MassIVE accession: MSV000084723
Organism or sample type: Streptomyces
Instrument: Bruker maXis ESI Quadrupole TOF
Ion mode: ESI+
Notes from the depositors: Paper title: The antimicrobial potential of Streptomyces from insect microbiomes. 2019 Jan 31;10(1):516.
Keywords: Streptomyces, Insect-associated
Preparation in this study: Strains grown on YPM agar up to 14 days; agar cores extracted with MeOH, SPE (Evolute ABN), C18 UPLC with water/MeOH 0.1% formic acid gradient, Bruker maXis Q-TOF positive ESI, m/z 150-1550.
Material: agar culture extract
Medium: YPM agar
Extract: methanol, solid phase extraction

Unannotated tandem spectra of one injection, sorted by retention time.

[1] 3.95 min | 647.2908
(601.2897 88)
(629.2932 95)
(647.2940 10000)

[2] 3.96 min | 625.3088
(481.2190 620)
(491.2418 723)
(508.2684 742)
(540.0035 760)
(552.2572 526)
(562.2781 601)
(605.2867 1587)
(606.2871 1165)
(607.2980 1765)
(608.3022 714)
(622.0295 1813)
(623.3025 563)
(625.3120 10000)

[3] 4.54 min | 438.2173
(156.0338 539)
(406.1933 10000)
(407.1956 1508)
(438.2204 1661)

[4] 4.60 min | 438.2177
(224.0901 990)
(305.1110 523)
(406.1940 10000)
(407.1950 1558)
(408.1964 556)
(438.2181 1869)

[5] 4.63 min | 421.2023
(196.0961 794)
(205.0953 380)
(207.1124 453)
(223.1063 1127)
(239.0999 1234)
(250.1165 607)
(277.1142 394)
(305.1114 527)
(335.1440 414)
(348.1527 640)
(349.1603 547)
(360.1924 467)
(377.1897 1274)
(378.1925 440)
(403.1933 1127)
(404.1982 580)
(406.1918 474)
(421.2043 10000)

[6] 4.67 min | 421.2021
(196.0957 598)
(221.0880 743)
(223.1056 1833)
(239.1004 1014)
(250.1173 676)
(277.1136 560)
(305.1090 676)
(335.1483 473)
(348.1519 685)
(349.1598 463)
(365.2134 463)
(377.1896 1689)
(403.1942 1187)
(404.2023 637)
(406.1931 627)
(421.2052 10000)

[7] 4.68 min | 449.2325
(167.1176 1464)
(305.1091 401)
(388.1835 418)
(449.2363 10000)

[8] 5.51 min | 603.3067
(321.1886 378)
(405.2095 838)
(603.3091 10000)

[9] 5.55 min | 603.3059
(182.0819 694)
(200.0924 1432)
(201.1236 1451)
(221.0893 516)
(405.2076 1210)
(603.3095 10000)

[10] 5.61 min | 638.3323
(237.0541 844)
(239.0720 823)
(255.0659 752)
(256.0510 404)
(405.2115 1539)
(406.2112 461)
(421.1793 447)
(424.2062 333)
(505.2251 567)
(606.3097 10000)
(607.3127 3433)
(608.3118 539)
(638.3361 8511)

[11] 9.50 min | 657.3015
(187.0728 2715)
(300.1544 1526)
(300.1906 2023)
(340.1472 1975)
(440.1852 1423)
(498.7254 1442)
(523.2184 1321)
(579.7623 10000)
(580.2634 6011)
(580.7652 2097)
(599.7916 1620)
(619.3128 1255)
(619.8171 1957)
(633.3088 1938)
(633.8137 1901)
(636.3046 7896)
(636.8040 4878)
(637.3079 2369)

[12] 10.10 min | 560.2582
(556.2503 529)
(560.2614 10000)

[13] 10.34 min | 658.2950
(350.1321 1406)
(407.1895 2542)
(487.7012 1080)
(509.6975 3242)
(510.1975 2278)
(520.2720 1544)
(523.2208 2438)
(523.7211 1198)
(545.2148 10000)
(545.7162 5981)
(546.2178 3538)
(566.2380 1149)
(579.7614 3413)
(580.2635 2085)
(601.7569 5249)
(602.2575 4258)
(602.7587 2023)
(658.2977 1122)

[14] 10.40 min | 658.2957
(520.2729 320)
(545.2151 1477)
(545.7161 858)
(546.2166 430)
(579.7619 656)
(580.2653 689)
(598.7484 426)
(599.2496 340)
(600.7489 277)
(601.7571 5469)
(602.2581 4021)
(602.7594 1823)
(603.2604 544)
(636.3052 1901)
(636.8057 863)
(637.3064 294)
(655.2884 303)
(658.2993 10000)

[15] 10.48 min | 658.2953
(300.1904 645)
(440.1841 594)
(545.2139 1947)
(545.7147 966)
(546.7209 759)
(579.7610 1475)
(580.7657 766)
(600.7502 1131)
(601.2491 616)
(601.7560 4968)
(602.2576 3708)
(602.7597 2512)
(603.2603 1560)
(603.7547 881)
(636.3032 1982)
(636.8036 1897)
(637.3075 974)
(658.2982 10000)

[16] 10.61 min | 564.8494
(167.1201 1458)
(168.1399 1895)
(171.1137 1165)
(195.1139 2622)
(242.1513 961)
(245.1864 3545)
(246.1894 607)
(308.1959 1927)
(314.2043 541)
(428.7637 701)
(438.2715 607)
(439.2908 2573)
(440.2925 850)
(461.2725 10000)
(462.2755 2695)
(479.8037 569)
(498.3280 657)
(562.3184 619)

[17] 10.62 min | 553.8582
(167.1196 4229)
(168.1403 2286)
(185.1681 911)
(195.1140 5122)
(196.1173 1046)
(242.1501 1367)
(245.1864 10000)
(246.1908 1021)
(280.2014 970)
(296.1957 911)
(308.1965 5376)
(309.2006 1207)
(325.1857 1309)
(397.2816 1393)
(421.2771 970)
(439.2918 3164)
(440.2945 1764)
(456.2811 878)

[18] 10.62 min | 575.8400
(301.1410 463)
(308.1978 230)
(461.2739 132)
(463.2620 157)
(516.2898 314)
(516.7907 191)
(519.3008 950)
(519.8021 499)
(520.3038 208)
(572.8343 861)
(573.3338 550)
(573.8379 227)
(575.8433 10000)

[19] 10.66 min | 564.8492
(167.1194 1979)
(168.1400 1143)
(171.1146 1136)
(195.1139 3435)
(196.1150 643)
(242.1499 1071)
(245.1864 4314)
(246.1898 685)
(280.2025 822)
(308.1965 2292)
(343.1950 800)
(348.1890 650)
(428.7671 657)
(439.2917 1515)
(456.2829 522)
(461.2726 10000)
(462.2761 2529)
(463.2794 586)

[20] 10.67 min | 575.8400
(301.1396 1210)
(461.2769 465)
(516.2919 588)
(519.3038 1693)
(519.8030 640)
(520.3048 535)
(572.8357 632)
(573.3338 1473)
(575.8423 10000)

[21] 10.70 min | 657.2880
(508.6878 299)
(518.2565 226)
(541.1978 172)
(544.2064 1592)
(544.7085 1179)
(545.2095 540)
(545.7151 195)
(565.2278 210)
(597.7401 495)
(598.2416 428)
(600.7489 6284)
(601.2499 4163)
(601.7535 1482)
(602.2558 618)
(602.7568 361)
(654.2801 173)
(654.7861 188)
(657.2908 10000)

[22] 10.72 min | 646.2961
(203.1396 2372)
(300.1916 1735)
(314.1706 1292)
(322.1372 1637)
(335.1250 8735)
(336.1284 1353)
(435.2202 2224)
(440.1842 10000)
(440.6852 5576)
(441.1865 1292)
(459.1288 1432)
(583.7750 1476)
(589.7571 2062)
(590.2567 1493)
(598.2739 1339)
(632.3019 2849)
(632.8047 1890)
(646.2982 2422)

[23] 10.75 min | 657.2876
(508.6882 220)
(518.2586 259)
(541.7012 233)
(544.2070 1892)
(544.7084 1210)
(545.2106 515)
(565.2306 298)
(565.7324 182)
(597.7397 472)
(598.2414 539)
(600.7493 6777)
(601.2504 4573)
(601.7517 1522)
(602.2543 511)
(602.7526 211)
(654.2839 241)
(654.7834 231)
(657.2910 10000)

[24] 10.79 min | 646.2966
(203.1399 2025)
(300.1915 2964)
(322.1371 1887)
(335.1248 1620)
(337.2346 2010)
(435.2211 2466)
(440.1844 10000)
(440.6863 5278)
(441.1870 1749)
(459.1264 2147)
(583.7737 1685)
(584.2778 1497)
(589.7572 2307)
(632.3022 3008)
(632.8035 2053)
(643.2958 1454)
(643.7947 1837)
(646.3011 3384)

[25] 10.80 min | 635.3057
(183.0775 2905)
(203.1391 4963)
(268.1646 1022)
(282.1424 2228)
(282.1813 1173)
(296.1593 1604)
(300.1916 10000)
(301.1943 3196)
(314.1710 2734)
(379.6592 1249)
(399.2594 1271)
(413.2379 1087)
(429.1932 3896)
(429.6935 2368)
(459.1287 6436)
(460.1307 1733)
(558.1968 4854)
(559.1985 1689)

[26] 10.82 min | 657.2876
(508.6874 240)
(518.2573 345)
(544.2068 2167)
(544.7085 1129)
(545.2105 450)
(546.2053 315)
(565.2304 264)
(597.7399 365)
(598.2418 357)
(600.7490 6890)
(601.2507 4783)
(601.7526 1769)
(602.2552 675)
(602.7470 882)
(603.2495 547)
(654.2817 266)
(654.7838 259)
(657.2907 10000)

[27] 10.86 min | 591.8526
(167.1172 157)
(301.1400 151)
(308.1998 125)
(556.8567 170)
(572.8338 329)
(573.3336 260)
(573.8250 135)
(575.8430 3054)
(576.3449 2040)
(576.8441 778)
(577.3482 252)
(582.8501 311)
(588.8452 284)
(589.8475 138)
(591.8564 10000)

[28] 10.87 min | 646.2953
(203.1403 2844)
(300.1918 3137)
(435.2184 1740)
(440.1846 10000)
(440.6859 4783)
(441.1879 1892)
(537.2186 2233)
(537.7191 1844)
(547.2310 2703)
(586.7515 1880)
(587.2504 1704)
(589.7574 2561)
(593.7584 5840)
(594.2589 3867)
(632.3009 2103)
(643.2925 1610)
(643.7944 1880)
(646.2944 2068)

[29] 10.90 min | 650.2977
(203.1400 209)
(440.1846 346)
(440.6859 249)
(504.2778 338)
(537.2172 1787)
(537.7193 1163)
(538.2208 306)
(547.2313 196)
(547.7341 207)
(590.7499 224)
(591.2527 197)
(593.7593 5679)
(594.2606 3635)
(594.7621 1292)
(595.2632 323)
(647.2928 224)
(648.2961 192)
(650.3015 10000)

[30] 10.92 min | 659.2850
(225.1212 648)
(544.2069 1094)
(544.7081 797)
(546.2050 1482)
(546.7060 991)
(558.2218 779)
(558.7227 602)
(567.2283 774)
(600.7496 3499)
(601.2502 2639)
(601.7533 1422)
(602.2559 852)
(602.7468 5889)
(603.2488 4146)
(603.7492 1107)
(604.2489 612)
(657.2908 4348)
(659.2889 10000)

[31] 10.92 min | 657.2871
(225.1215 1119)
(300.1910 1007)
(544.2086 2218)
(544.7098 1143)
(546.2039 2368)
(546.7071 1547)
(558.2230 1581)
(558.7255 1221)
(567.2278 1075)
(589.7300 1313)
(600.7493 7056)
(601.2509 4756)
(601.7524 2642)
(602.2575 1065)
(602.7471 9199)
(603.2489 4441)
(603.7487 1425)
(657.2912 10000)

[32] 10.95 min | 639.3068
(187.1089 2075)
(203.1401 7261)
(300.1923 10000)
(301.1961 1855)
(322.1753 2058)
(440.1844 7354)
(440.6860 2898)
(459.1294 2607)
(568.7709 2195)
(576.7881 3792)
(577.2874 2190)
(582.7681 3567)
(583.2695 2969)
(590.7832 3364)
(591.2863 1965)
(625.3137 7656)
(625.8152 4111)
(639.3107 4587)

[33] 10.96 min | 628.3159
(169.0988 890)
(187.1087 1116)
(197.1307 464)
(203.1402 4221)
(204.1434 359)
(268.1652 652)
(282.1815 1194)
(300.1914 10000)
(301.1943 1378)
(381.2494 350)
(399.2597 1185)
(459.1280 2317)
(460.1318 513)
(558.1969 1460)
(559.1997 474)
(564.7863 461)
(578.7834 392)
(579.2918 359)

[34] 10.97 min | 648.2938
(203.1403 381)
(440.1853 767)
(501.6997 580)
(504.2781 450)
(534.2080 387)
(537.2177 3269)
(537.7200 1517)
(538.2189 531)
(547.2323 624)
(547.7331 455)
(558.2415 412)
(590.7528 632)
(591.2516 541)
(593.7597 10000)
(594.2611 5459)
(594.7621 1716)
(595.2644 436)
(648.2971 568)

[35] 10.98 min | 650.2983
(440.1843 332)
(440.6857 222)
(501.6992 174)
(504.2787 328)
(537.2178 1616)
(537.7189 896)
(538.2211 315)
(547.2309 268)
(547.7318 227)
(590.7529 214)
(591.2530 188)
(591.7531 164)
(593.7593 5396)
(594.2614 3306)
(594.7631 1085)
(595.2635 340)
(648.2988 345)
(650.3016 10000)

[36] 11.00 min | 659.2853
(225.1217 498)
(544.2086 696)
(544.7087 529)
(546.2039 1505)
(546.7054 730)
(558.2220 1073)
(558.7228 671)
(567.2287 770)
(567.7294 449)
(600.7487 2323)
(601.2499 1674)
(601.7549 1262)
(602.2555 422)
(602.7469 5254)
(603.2470 3376)
(603.7494 1140)
(657.2906 2822)
(659.2889 10000)

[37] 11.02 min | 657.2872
(225.1211 1006)
(510.6855 579)
(522.2500 531)
(544.2061 2015)
(544.7107 1072)
(546.2024 1992)
(546.7083 903)
(558.2220 1981)
(558.7241 831)
(567.2285 978)
(600.7493 5776)
(601.2504 3904)
(601.7524 2189)
(602.2529 720)
(602.7458 8682)
(603.2468 5020)
(603.7488 1427)
(657.2899 10000)

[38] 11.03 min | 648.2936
(203.1394 831)
(300.1917 576)
(322.1732 478)
(440.1841 1671)
(440.6865 1190)
(441.1876 522)
(537.2180 2764)
(537.7189 1661)
(538.2192 485)
(547.2318 1450)
(547.7336 1089)
(548.2361 569)
(590.7517 724)
(593.7590 10000)
(594.2600 5054)
(594.7608 1492)
(645.7925 541)
(648.2975 1334)

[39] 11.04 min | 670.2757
(440.1843 2319)
(440.6876 1221)
(512.6696 951)
(521.6758 787)
(548.2337 820)
(557.1949 4229)
(557.6967 1721)
(569.2134 2532)
(569.7123 1624)
(604.7379 803)
(613.7377 10000)
(614.2389 5879)
(614.7404 1573)
(615.2404 1188)
(654.3040 812)
(665.7972 836)
(667.2911 934)
(670.2814 6582)

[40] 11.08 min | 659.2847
(363.2136 4280)
(364.2167 1487)
(544.2068 1359)
(544.7098 1083)
(545.2124 757)
(546.2046 873)
(546.7055 485)
(558.2236 801)
(558.7247 858)
(600.7501 2981)
(601.2516 3269)
(601.7540 1572)
(602.2546 470)
(602.7465 5605)
(603.2484 3030)
(603.7501 1356)
(657.2917 6377)
(659.2888 10000)

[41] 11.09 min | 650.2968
(203.1410 801)
(300.1917 668)
(363.2128 6299)
(440.1852 2053)
(440.6862 1801)
(537.2156 1589)
(537.7197 1750)
(538.2215 739)
(547.2327 1301)
(547.7347 1737)
(591.7581 696)
(593.7599 4902)
(594.2621 4783)
(594.7604 2356)
(632.8065 963)
(646.8005 844)
(648.2979 963)
(650.3014 10000)

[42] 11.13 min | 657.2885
(225.1208 436)
(363.2132 1150)
(440.1848 508)
(544.2063 2458)
(544.7064 1204)
(545.7133 575)
(546.2040 1179)
(546.7080 604)
(558.2244 801)
(599.7400 466)
(600.7500 6792)
(601.2502 4402)
(601.7530 2744)
(602.2551 688)
(602.7475 3066)
(603.2484 1830)
(603.7493 1175)
(657.2914 10000)

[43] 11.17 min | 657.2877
(363.2153 401)
(544.2079 2169)
(544.7087 920)
(545.2109 457)
(546.2050 325)
(558.2223 564)
(558.7233 294)
(565.2309 298)
(567.2274 349)
(600.7493 6470)
(601.2507 3840)
(601.7534 1754)
(602.2556 792)
(602.7466 2083)
(603.2477 906)
(603.7462 367)
(636.3008 367)
(657.2921 10000)

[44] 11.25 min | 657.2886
(315.1577 356)
(363.2138 992)
(364.2197 264)
(406.1786 247)
(440.1859 602)
(518.2544 442)
(544.2072 2332)
(544.7098 1036)
(545.2132 637)
(565.2283 490)
(565.7344 243)
(600.7499 6626)
(601.2523 5059)
(601.7539 2167)
(602.2564 897)
(602.7497 507)
(636.8047 329)
(657.2927 10000)

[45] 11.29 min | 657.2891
(348.1140 199)
(363.2116 208)
(440.1837 300)
(440.6872 218)
(508.6877 218)
(520.2760 208)
(544.2079 1261)
(544.7090 739)
(545.2133 590)
(565.2297 290)
(566.2379 244)
(600.7505 6040)
(601.2518 3518)
(601.7540 2068)
(602.2563 753)
(602.7502 739)
(652.7827 215)
(657.2911 10000)

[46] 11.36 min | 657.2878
(435.2187 167)
(508.6922 156)
(518.2583 182)
(544.2066 1792)
(544.7103 1301)
(545.2117 424)
(545.7145 191)
(565.2291 175)
(565.7322 284)
(566.2353 135)
(592.2477 128)
(600.7490 5947)
(601.2513 3728)
(601.7536 1823)
(602.2562 548)
(602.7573 331)
(603.2529 126)
(657.2916 10000)

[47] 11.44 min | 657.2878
(313.1764 168)
(322.1346 188)
(440.1809 170)
(508.6873 188)
(518.2589 188)
(544.2073 1746)
(544.7088 822)
(545.2101 500)
(545.7128 172)
(546.2109 154)
(565.7316 199)
(600.7493 4719)
(601.2509 3005)
(601.4031 149)
(601.7532 1608)
(602.2552 410)
(602.7540 254)
(657.2921 10000)

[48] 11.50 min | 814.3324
(226.9518 730)
(334.1369 1355)
(421.2407 550)
(447.2205 497)
(630.2139 540)
(701.2527 8584)
(702.2584 2773)
(814.3375 10000)

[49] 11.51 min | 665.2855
(200.9538 517)
(226.9519 628)
(413.2722 711)
(440.1852 914)
(440.6890 453)
(552.2043 1570)
(552.7088 1016)
(573.2255 462)
(608.7458 5161)
(609.2489 3057)
(609.7486 1477)
(665.2880 10000)

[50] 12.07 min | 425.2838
(425.2867 10000)
(425.3578 522)

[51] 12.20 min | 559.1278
(207.0342 693)
(208.0338 284)
(209.0300 268)
(223.0627 642)
(224.0656 305)
(225.0604 320)
(266.9994 870)
(267.9998 661)
(268.9964 531)
(269.9958 217)
(281.0504 634)
(282.0519 494)
(283.0499 454)
(285.0096 180)
(355.0695 586)
(356.0695 717)
(357.0689 755)
(559.1304 10000)

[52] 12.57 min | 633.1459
(207.0333 524)
(209.0301 210)
(223.0644 748)
(224.0644 287)
(266.9997 797)
(267.9996 337)
(268.9971 389)
(281.0509 670)
(282.0517 343)
(283.0485 340)
(341.0179 367)
(342.0182 263)
(343.0148 211)
(355.0694 1198)
(356.0700 710)
(357.0674 681)
(358.0672 355)
(633.1494 10000)

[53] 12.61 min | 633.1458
(207.0340 742)
(223.0649 579)
(224.0661 240)
(225.0615 306)
(266.9994 1123)
(267.9990 460)
(268.9973 378)
(281.0510 920)
(282.0519 331)
(283.0491 409)
(299.0623 244)
(341.0182 443)
(342.0178 230)
(343.0148 295)
(355.0697 1469)
(356.0705 1015)
(357.0676 1039)
(633.1500 10000)

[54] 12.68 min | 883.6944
(158.9661 461)
(200.9540 765)
(226.9523 887)
(881.7047 3721)
(883.7017 10000)

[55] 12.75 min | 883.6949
(200.9519 362)
(783.6875 369)
(881.7034 3997)
(883.7014 10000)

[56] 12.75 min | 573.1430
(147.0679 383)
(207.0334 461)
(223.0645 701)
(237.0806 1765)
(238.0805 847)
(239.0774 695)
(267.0001 886)
(268.0000 445)
(268.9977 551)
(281.0518 1693)
(282.0521 811)
(283.0486 944)
(341.0164 435)
(355.0702 584)
(356.0695 649)
(357.0689 629)
(358.0671 367)
(573.1458 10000)

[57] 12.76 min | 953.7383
(226.9521 996)
(297.3031 652)
(529.4286 480)
(953.7449 10000)

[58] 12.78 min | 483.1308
(207.0337 3655)
(208.0334 1436)
(209.0293 1587)
(221.0838 1677)
(222.0836 1436)
(223.0657 1405)
(224.0648 1727)
(267.0004 1547)
(267.9996 2289)
(268.9972 1727)
(281.0517 3403)
(282.0514 5132)
(283.0488 3826)
(284.0490 864)
(300.0631 903)
(356.0700 1185)
(357.0681 1085)
(483.1331 10000)

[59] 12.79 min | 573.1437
(207.0325 680)
(223.0641 685)
(237.0796 1349)
(238.0804 1006)
(239.0772 815)
(266.0208 348)
(266.9983 905)
(268.0018 691)
(268.9990 404)
(281.0509 1382)
(282.0524 1293)
(283.0495 1068)
(301.0554 427)
(341.0154 432)
(355.0715 703)
(356.0695 646)
(357.0685 747)
(573.1455 10000)

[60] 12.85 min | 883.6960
(200.9541 472)
(301.2134 299)
(411.1858 651)
(881.7050 3728)
(883.6999 10000)

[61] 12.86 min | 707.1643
(207.0321 367)
(223.0643 678)
(225.0620 197)
(266.9990 803)
(267.9994 278)
(268.9974 273)
(281.0511 821)
(282.0515 391)
(283.0485 257)
(341.0173 950)
(342.0172 652)
(343.0146 469)
(355.0695 1660)
(356.0700 1066)
(357.0672 911)
(429.0880 188)
(430.0875 195)
(707.1677 10000)

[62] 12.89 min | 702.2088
(147.0686 637)
(207.0334 1876)
(223.0648 2681)
(266.9992 3813)
(268.0001 834)
(281.0511 4534)
(282.0523 999)
(285.0095 663)
(299.0619 660)
(341.0176 5791)
(342.0182 1361)
(343.0166 703)
(355.0694 10000)
(356.0699 2947)
(357.0674 1564)
(359.0281 732)
(371.1010 841)
(429.0879 1226)

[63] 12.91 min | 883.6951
(200.9527 477)
(226.9523 307)
(336.9279 276)
(519.3881 276)
(881.7035 4041)
(881.8499 329)
(883.7002 10000)

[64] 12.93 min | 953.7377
(200.9515 450)
(226.9531 416)
(297.2961 333)
(298.3023 245)
(311.3134 328)
(315.3053 230)
(529.4297 284)
(953.7430 10000)

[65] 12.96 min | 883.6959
(200.9561 356)
(226.9520 886)
(336.9255 305)
(881.7025 4963)
(881.8733 322)
(883.7009 10000)

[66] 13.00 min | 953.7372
(158.9648 247)
(200.9543 235)
(277.1473 321)
(297.3000 456)
(432.2819 252)
(446.3374 208)
(529.4274 239)
(530.4276 247)
(950.8257 239)
(953.7429 10000)

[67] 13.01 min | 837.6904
(226.9520 330)
(413.2627 257)
(783.6869 1522)
(784.6913 1543)
(785.6932 1089)
(786.6912 437)
(837.6963 10000)

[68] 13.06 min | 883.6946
(158.9668 489)
(226.9504 529)
(393.2931 247)
(413.2623 830)
(783.6816 242)
(881.7019 3997)
(883.7004 10000)

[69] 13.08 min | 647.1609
(207.0340 316)
(223.0640 264)
(237.0796 1324)
(238.0806 484)
(239.0779 292)
(266.9990 724)
(267.9996 625)
(268.9966 397)
(281.0509 829)
(282.0509 509)
(283.0483 458)
(341.0179 599)
(342.0168 293)
(343.0150 442)
(355.0688 1277)
(356.0694 1192)
(357.0669 1039)
(647.1641 10000)

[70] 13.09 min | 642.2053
(207.0333 1520)
(221.0848 710)
(223.0643 1666)
(237.0796 6006)
(238.0810 1231)
(266.9993 5029)
(267.9994 1118)
(268.9961 712)
(281.0511 4219)
(282.0515 1157)
(283.0478 755)
(285.0092 1086)
(299.0618 837)
(341.0173 2986)
(342.0168 814)
(355.0695 10000)
(356.0703 2576)
(357.0672 1666)

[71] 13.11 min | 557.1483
(207.0330 1188)
(208.0346 402)
(216.9421 655)
(221.0847 641)
(223.0638 660)
(224.0649 441)
(225.0602 411)
(266.9992 996)
(267.9996 500)
(268.9968 483)
(281.0504 977)
(282.0516 755)
(283.0483 610)
(341.0179 516)
(355.0693 799)
(356.0704 641)
(357.0670 916)
(557.1506 10000)

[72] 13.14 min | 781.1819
(207.0337 324)
(223.0640 611)
(224.0643 208)
(266.9995 770)
(267.9999 279)
(281.0507 1289)
(282.0517 538)
(283.0492 354)
(299.0606 206)
(341.0169 1050)
(342.0177 551)
(343.0156 372)
(355.0688 2354)
(356.0696 1180)
(357.0672 862)
(358.0668 226)
(429.0883 272)
(781.1857 10000)

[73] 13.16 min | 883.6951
(158.9638 303)
(200.9525 623)
(226.9520 190)
(336.9255 194)
(352.9161 190)
(519.3861 271)
(772.6682 210)
(783.6887 283)
(881.7045 5000)
(883.7016 10000)

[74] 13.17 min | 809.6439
(200.9535 10000)
(226.9501 2587)
(445.3361 3930)
(697.6179 3682)
(769.6686 2389)
(771.6809 3832)
